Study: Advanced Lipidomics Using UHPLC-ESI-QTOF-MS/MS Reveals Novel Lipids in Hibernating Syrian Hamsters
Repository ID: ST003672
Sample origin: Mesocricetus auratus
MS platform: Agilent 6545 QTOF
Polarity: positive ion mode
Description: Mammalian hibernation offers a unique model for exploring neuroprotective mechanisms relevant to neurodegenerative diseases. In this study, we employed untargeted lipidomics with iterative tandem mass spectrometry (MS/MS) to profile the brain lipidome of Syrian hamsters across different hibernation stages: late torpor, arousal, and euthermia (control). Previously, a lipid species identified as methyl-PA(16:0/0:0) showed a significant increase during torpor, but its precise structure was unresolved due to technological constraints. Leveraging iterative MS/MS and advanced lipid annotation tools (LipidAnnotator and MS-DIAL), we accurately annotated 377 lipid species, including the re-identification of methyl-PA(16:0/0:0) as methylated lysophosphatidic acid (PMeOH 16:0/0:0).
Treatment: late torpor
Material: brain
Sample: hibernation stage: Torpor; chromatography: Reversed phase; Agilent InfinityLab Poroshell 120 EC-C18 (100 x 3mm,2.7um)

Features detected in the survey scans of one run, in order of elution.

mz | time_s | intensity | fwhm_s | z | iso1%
814.522 | 248 | 1.9e3 | 20 | - | -
630.413 | 248 | 1.9e3 | 4 | 1 | 54
796.534 | 248 | 1.4e3 | 18 | 1 | 59
354.337 | 248 | 1.3e3 | 5 | - | -
578.417 | 248 | 1.3e3 | 4 | - | -
463.316 | 248 | 1.0e3 | 98 | - | -
412.390 | 248 | 1.0e3 | 4 | - | -
864.524 | 249 | 1.8e3 | 35 | 1 | 56
832.533 | 249 | 1.7e3 | 11 | - | -
579.434 | 249 | 1.5e3 | 7 | - | -
854.516 | 249 | 1.2e3 | 11 | - | -
399.359 | 249 | 1.0e3 | 6 | - | -
198.993 | 249 | 8.8e2 | 49 | - | -
770.498 | 249 | 8.2e2 | 15 | - | -
846.514 | 250 | 2.3e3 | 9 | - | -
870.547 | 250 | 2.2e3 | 8 | 1 | 60
848.528 | 250 | 2.1e3 | 23 | - | -
728.485 | 250 | 2.1e3 | 4 | 1 | 54
555.400 | 250 | 1.1e3 | 7 | - | -
766.555 | 250 | 7.3e2 | 7 | - | -
336.311 | 250 | 7.3e2 | 24 | - | -
385.379 | 251 | 2.9e3 | 48 | - | -
569.416 | 251 | 1.7e3 | 6 | 1 | 57
831.545 | 251 | 1.4e3 | 10 | - | -
155.154 | 251 | 8.1e2 | 29 | - | -
152.107 | 251 | 7.6e2 | 18 | - | -
608.429 | 252 | 3.8e3 | 5 | 1 | 38
459.344 | 252 | 3.1e3 | 5 | 1 | 35
282.279 | 252 | 1.5e3 | 10 | - | -
737.530 | 252 | 1.2e3 | 28 | - | -
476.393 | 252 | 9.1e2 | 20 | - | -
840.549 | 252 | 8.2e2 | 9 | - | -
538.144 | 253 | 2.4e3 | 7 | - | -
552.366 | 253 | 2.0e3 | 4 | - | -
558.353 | 253 | 1.6e3 | 5 | - | -
521.118 | 253 | 1.1e3 | 4 | - | -
552.402 | 254 | 2.3e3 | 5 | - | -
653.474 | 254 | 1.8e3 | 9 | - | -
829.508 | 254 | 1.3e3 | 7 | - | -
341.397 | 254 | 1.2e3 | 57 | - | -
213.009 | 254 | 7.8e2 | 42 | - | -
686.438 | 255 | 2.3e3 | 4 | 1 | 47
571.432 | 255 | 1.3e3 | 46 | - | -
541.451 | 255 | 1.3e3 | 131 | - | -
615.458 | 255 | 1.2e3 | 10 | - | -
458.395 | 255 | 1.0e3 | 4 | - | -
400.342 | 255 | 8.2e2 | 9 | - | -
540.143 | 255 | 8.0e2 | 4 | - | -
497.344 | 256 | 1.1e3 | 5 | - | -
539.145 | 256 | 9.9e2 | 11 | - | -
369.384 | 257 | 3.5e3 | 104 | - | -
340.393 | 257 | 3.2e3 | 75 | - | -
603.458 | 257 | 1.4e3 | 8 | - | -
578.417 | 257 | 1.2e3 | 4 | - | -
753.524 | 257 | 1.1e3 | 16 | 1 | 71
669.570 | 257 | 1.1e3 | 31 | - | -
425.329 | 257 | 1.0e3 | 6 | - | -
372.347 | 258 | 5.7e3 | 5 | 1 | 26
547.432 | 258 | 4.0e3 | 6 | 1 | 37
511.360 | 258 | 2.9e3 | 6 | 1 | 31
573.411 | 258 | 2.0e3 | 7 | - | -
479.334 | 258 | 1.9e3 | 9 | - | -
439.382 | 258 | 1.8e3 | 152 | - | -
751.521 | 258 | 1.4e3 | 9 | - | -
510.356 | 258 | 1.1e3 | 4 | - | -
499.410 | 258 | 1.0e3 | 46 | - | -
455.383 | 258 | 8.8e2 | 6 | - | -
474.379 | 259 | 6.2e3 | 6 | 1 | 32
456.368 | 259 | 4.5e3 | 5 | 1 | 33
810.527 | 259 | 2.6e3 | 11 | 1 | 62
735.524 | 259 | 2.5e3 | 8 | 1 | 55
782.666 | 259 | 1.5e3 | 4 | - | -
314.305 | 259 | 1.4e3 | 4 | - | -
854.550 | 259 | 1.4e3 | 25 | - | -
532.385 | 259 | 1.2e3 | 4 | - | -
702.535 | 259 | 1.2e3 | 101 | - | -
228.178 | 259 | 1.1e3 | 81 | - | -
873.566 | 259 | 8.4e2 | 6 | - | -
842.557 | 259 | 8.3e2 | 17 | - | -
397.271 | 260 | 6.0e3 | 7 | 1 | 23
128.954 | 260 | 5.7e3 | 458 | - | -
739.605 | 260 | 4.1e3 | 6 | 1 | 41
805.542 | 260 | 3.6e3 | 7 | - | -
637.476 | 260 | 2.9e3 | 7 | 1 | 39
267.269 | 260 | 2.1e3 | 5 | - | -
457.285 | 260 | 2.1e3 | 6 | - | -
832.564 | 260 | 2.0e3 | 27 | - | -
831.556 | 260 | 1.7e3 | 19 | - | -
561.417 | 260 | 1.6e3 | 4 | - | -
746.589 | 260 | 1.6e3 | 9 | - | -
279.159 | 260 | 1.5e3 | 15 | - | -
577.468 | 260 | 1.5e3 | 5 | - | -
838.546 | 260 | 1.2e3 | 44 | 1 | 67
811.583 | 260 | 1.2e3 | 19 | - | -
845.563 | 260 | 1.1e3 | 16 | - | -
769.573 | 260 | 1.1e3 | 6 | - | -
826.553 | 260 | 1.0e3 | 7 | - | -
862.613 | 260 | 1.0e3 | 15 | - | -
558.433 | 260 | 1.0e3 | 16 | - | -
617.512 | 260 | 8.8e2 | 16 | - | -
770.577 | 260 | 8.7e2 | 4 | - | -
451.344 | 260 | 8.7e2 | 43 | - | -
723.512 | 260 | 8.1e2 | 35 | - | -
796.514 | 260 | 8.0e2 | 12 | - | -
882.597 | 260 | 7.5e2 | 10 | - | -
418.367 | 261 | 2.0e3 | 5 | - | -
515.406 | 261 | 1.9e3 | 10 | 1 | 34
856.559 | 261 | 1.6e3 | 16 | - | -
628.499 | 261 | 1.5e3 | 125 | 1 | 46
493.400 | 261 | 1.4e3 | 5 | - | -
827.553 | 261 | 1.0e3 | 5 | - | -
848.548 | 261 | 9.8e2 | 8 | - | -
472.410 | 262 | 3.7e3 | 5 | - | -
874.578 | 262 | 2.5e3 | 49 | 1 | 62
733.515 | 262 | 2.3e3 | 6 | 1 | 43
572.451 | 262 | 1.5e3 | 123 | - | -
840.563 | 262 | 1.3e3 | 15 | 1 | 84
701.562 | 262 | 1.2e3 | 20 | - | -
837.590 | 262 | 1.1e3 | 16 | - | -
860.593 | 262 | 1.1e3 | 33 | 1 | 54
654.574 | 262 | 1.1e3 | 18 | - | -
754.503 | 262 | 1.1e3 | 5 | - | -
758.544 | 262 | 9.7e2 | 39 | - | -
597.448 | 262 | 9.1e2 | 17 | - | -
797.549 | 262 | 9.0e2 | 7 | - | -
867.621 | 262 | 8.6e2 | 17 | - | -
785.582 | 262 | 8.3e2 | 20 | - | -
705.495 | 262 | 8.2e2 | 6 | - | -
877.597 | 262 | 7.8e2 | 12 | - | -
768.484 | 262 | 7.6e2 | 12 | - | -
415.319 | 262 | 7.6e2 | 21 | - | -
383.331 | 263 | 4.4e3 | 8 | 1 | 26
443.305 | 263 | 3.9e3 | 8 | - | -
429.289 | 263 | 3.6e3 | 8 | 1 | 33
761.544 | 263 | 3.2e3 | 8 | 1 | 44
441.335 | 263 | 2.9e3 | 4 | - | -
437.352 | 263 | 2.8e3 | 11 | - | -
626.546 | 263 | 2.0e3 | 6 | - | -
817.576 | 263 | 1.7e3 | 14 | - | -
779.543 | 263 | 1.7e3 | 10 | - | -
775.526 | 263 | 1.6e3 | 12 | - | -
481.399 | 263 | 1.6e3 | 8 | - | -
610.551 | 263 | 1.6e3 | 6 | - | -
864.606 | 263 | 1.5e3 | 14 | 1 | 45
615.487 | 263 | 1.5e3 | 28 | - | -
741.560 | 263 | 1.4e3 | 28 | - | -
182.165 | 263 | 1.3e3 | 25 | - | -
850.623 | 263 | 1.3e3 | 15 | - | -
415.274 | 263 | 1.3e3 | 12 | - | -
683.554 | 263 | 1.2e3 | 21 | - | -
822.566 | 263 | 1.2e3 | 7 | - | -
739.544 | 263 | 1.2e3 | 40 | 1 | 63
689.504 | 263 | 1.1e3 | 23 | - | -
458.325 | 263 | 1.0e3 | 8 | - | -
778.534 | 263 | 1.0e3 | 14 | - | -
755.540 | 263 | 1.0e3 | 30 | - | -
758.547 | 263 | 9.9e2 | 7 | - | -
488.393 | 263 | 9.7e2 | 10 | - | -
595.440 | 263 | 9.6e2 | 9 | - | -
599.461 | 263 | 9.2e2 | 41 | - | -
757.553 | 263 | 9.0e2 | 13 | - | -
729.525 | 263 | 8.8e2 | 11 | - | -
699.546 | 263 | 8.7e2 | 17 | - | -
843.551 | 263 | 8.4e2 | 27 | - | -
844.568 | 263 | 8.3e2 | 8 | - | -
629.474 | 263 | 8.2e2 | 17 | - | -
801.579 | 263 | 8.0e2 | 11 | - | -
703.512 | 263 | 7.9e2 | 19 | - | -
732.544 | 263 | 7.5e2 | 22 | - | -
459.394 | 264 | 5.0e3 | 5 | 1 | 37
650.546 | 264 | 3.0e3 | 4 | - | -
846.595 | 264 | 2.8e3 | 10 | 1 | 54
745.584 | 264 | 2.2e3 | 8 | - | -
727.581 | 264 | 2.1e3 | 21 | - | -
848.609 | 264 | 2.0e3 | 6 | - | -
725.566 | 264 | 1.9e3 | 16 | 1 | 45
777.543 | 264 | 1.8e3 | 13 | - | -
685.569 | 264 | 1.8e3 | 20 | 1 | 58
594.438 | 264 | 1.5e3 | 7 | - | -
711.586 | 264 | 1.5e3 | 24 | 1 | 58
799.564 | 264 | 1.5e3 | 7 | - | -
559.397 | 264 | 1.3e3 | 14 | - | -
700.548 | 264 | 1.1e3 | 49 | - | -
428.379 | 264 | 1.0e3 | 48 | - | -
782.554 | 264 | 1.0e3 | 7 | - | -
898.579 | 264 | 9.6e2 | 29 | - | -
592.493 | 264 | 9.4e2 | 7 | - | -
798.537 | 264 | 9.4e2 | 6 | - | -
667.560 | 264 | 9.0e2 | 11 | - | -
948.718 | 264 | 8.9e2 | 26 | - | -
817.539 | 264 | 8.4e2 | 14 | - | -
400.346 | 264 | 8.3e2 | 10 | - | -
717.550 | 264 | 7.5e2 | 14 | - | -
429.370 | 265 | 2.8e3 | 22 | - | -
761.577 | 265 | 2.7e3 | 8 | 1 | 48
529.422 | 265 | 2.4e3 | 7 | - | -
541.421 | 265 | 1.6e3 | 7 | - | -
781.630 | 265 | 1.5e3 | 5 | - | -
854.518 | 265 | 1.1e3 | 16 | - | -
242.284 | 265 | 1.0e3 | 177 | - | -
